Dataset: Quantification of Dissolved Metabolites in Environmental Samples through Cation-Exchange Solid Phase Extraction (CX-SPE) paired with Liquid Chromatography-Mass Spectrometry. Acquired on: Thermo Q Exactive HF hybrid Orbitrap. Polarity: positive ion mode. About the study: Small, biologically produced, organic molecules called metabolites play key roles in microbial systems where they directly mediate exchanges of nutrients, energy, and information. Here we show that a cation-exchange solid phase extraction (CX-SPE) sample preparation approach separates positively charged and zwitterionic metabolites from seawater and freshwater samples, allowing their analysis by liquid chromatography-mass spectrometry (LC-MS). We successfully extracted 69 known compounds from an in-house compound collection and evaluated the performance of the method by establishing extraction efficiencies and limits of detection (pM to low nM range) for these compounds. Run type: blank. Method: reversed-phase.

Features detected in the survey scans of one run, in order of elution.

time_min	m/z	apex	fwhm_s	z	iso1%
7.73	201.043	1.3e5	5	-	-
7.73	462.154	1.2e5	2	-	-
7.73	237.091	1.1e5	6	-	-
7.73	491.109	1.0e5	3	-	-
7.73	382.043	1.0e5	4	-	-
7.73	369.102	9.4e4	2	-	-
7.73	295.601	9.3e4	2	-	-
7.73	397.085	9.3e4	4	-	-
7.73	119.062	9.1e4	5	-	-
7.74	233.063	3.0e5	3	2	21
7.74	231.102	2.8e5	5	-	-
7.74	267.099	2.8e5	3	2	46
7.74	354.033	1.8e5	4	-	-
7.74	182.027	1.8e5	4	-	-
7.74	404.583	1.6e5	3	-	-
7.74	281.078	1.5e5	3	-	-
7.74	343.090	1.4e5	4	-	-
7.74	246.058	1.3e5	3	-	-
7.74	341.600	1.2e5	3	-	-
7.74	296.038	1.2e5	4	-	-
7.74	197.565	1.1e5	3	-	-
7.74	255.011	1.1e5	5	-	-
7.74	285.112	1.0e5	11	-	-
7.74	316.053	9.1e4	4	-	-
7.74	262.049	4.0e5	5	-	-
7.74	253.118	3.5e5	3	-	-
7.74	255.138	1.8e5	2	-	-
7.74	501.096	1.6e5	4	-	-
7.74	445.108	1.4e5	2	-	-
7.74	263.579	9.4e4	2	-	-
7.74	343.061	8.6e4	4	-	-
7.74	466.633	8.4e4	1	-	-
7.75	255.065	2.1e5	3	-	-
7.75	221.117	1.9e5	5	-	-
7.75	287.164	1.3e5	5	-	-
7.75	447.347	1.1e5	3	-	-
7.75	502.100	9.5e4	3	-	-
7.75	188.561	3.1e5	5	-	-
7.75	355.100	1.7e5	3	-	-
7.75	294.577	1.5e5	3	-	-
7.75	222.493	1.3e5	3	-	-
7.75	380.605	1.0e5	2	-	-
7.75	168.546	9.1e4	4	-	-
7.76	203.107	5.0e5	6	1	14
7.76	249.185	2.3e5	3	-	-
7.76	229.063	1.7e5	3	-	-
7.76	348.274	1.5e5	4	-	-
7.76	197.046	1.1e5	5	-	-
7.76	208.549	9.6e4	3	-	-
7.77	251.107	1.8e5	3	-	-
7.77	225.058	1.5e5	3	-	-
7.77	297.112	1.3e5	3	-	-
7.77	187.112	1.1e5	7	-	-
7.77	279.102	1.6e5	3	-	-
7.78	194.552	8.2e4	3	-	-
7.78	275.072	2.5e5	3	2	29
7.78	295.585	1.3e5	3	-	-
7.79	382.060	2.1e5	3	-	-
7.79	341.033	1.0e5	3	-	-
7.79	274.107	8.7e4	3	-	-
7.79	189.044	5.4e5	2	2	25
7.79	298.144	3.7e5	3	1	18
7.79	239.070	2.8e5	3	-	-
7.79	208.079	9.9e4	4	-	-
7.80	209.557	5.6e5	3	2	27
7.80	200.552	2.3e5	3	-	-
7.80	239.586	2.0e5	3	-	-
7.80	271.133	1.4e5	9	-	-
7.81	235.133	3.5e5	6	1	13
7.81	253.086	4.5e5	6	1	20
7.81	280.191	9.2e4	4	-	-
7.82	245.117	4.0e5	4	1	17
7.82	235.075	1.1e5	4	-	-
7.82	239.164	9.8e4	20	-	-
7.83	329.138	1.5e5	4	-	-
7.83	243.174	9.1e4	3	-	-
7.84	270.152	3.3e5	3	1	17
7.84	261.185	2.1e5	3	-	-
7.85	242.121	2.4e5	9	-	-
7.86	225.091	3.3e5	3	1	21
7.86	124.041	1.2e5	9	-	-
7.86	215.107	9.3e4	9	-	-
7.87	225.055	1.8e5	3	-	-
7.87	315.149	1.0e5	13	-	-
7.87	188.563	5.1e5	2	-	-
7.87	268.064	1.2e5	14	-	-
7.88	412.121	2.1e5	2	1	23
7.88	395.095	1.6e5	3	1	26
7.90	300.217	2.0e5	3	-	-
7.90	195.138	1.2e5	5	-	-
7.91	272.186	3.1e5	3	1	22
7.91	211.115	1.9e5	4	-	-
7.91	235.169	1.6e5	5	-	-
7.91	260.201	1.4e5	4	-	-
7.91	161.096	8.6e4	5	-	-
7.91	179.143	9.1e4	3	-	-
7.91	208.596	9.0e4	3	-	-
7.92	222.565	2.7e5	3	2	28
7.92	299.128	1.3e5	5	-	-
7.92	201.550	8.7e4	5	-	-
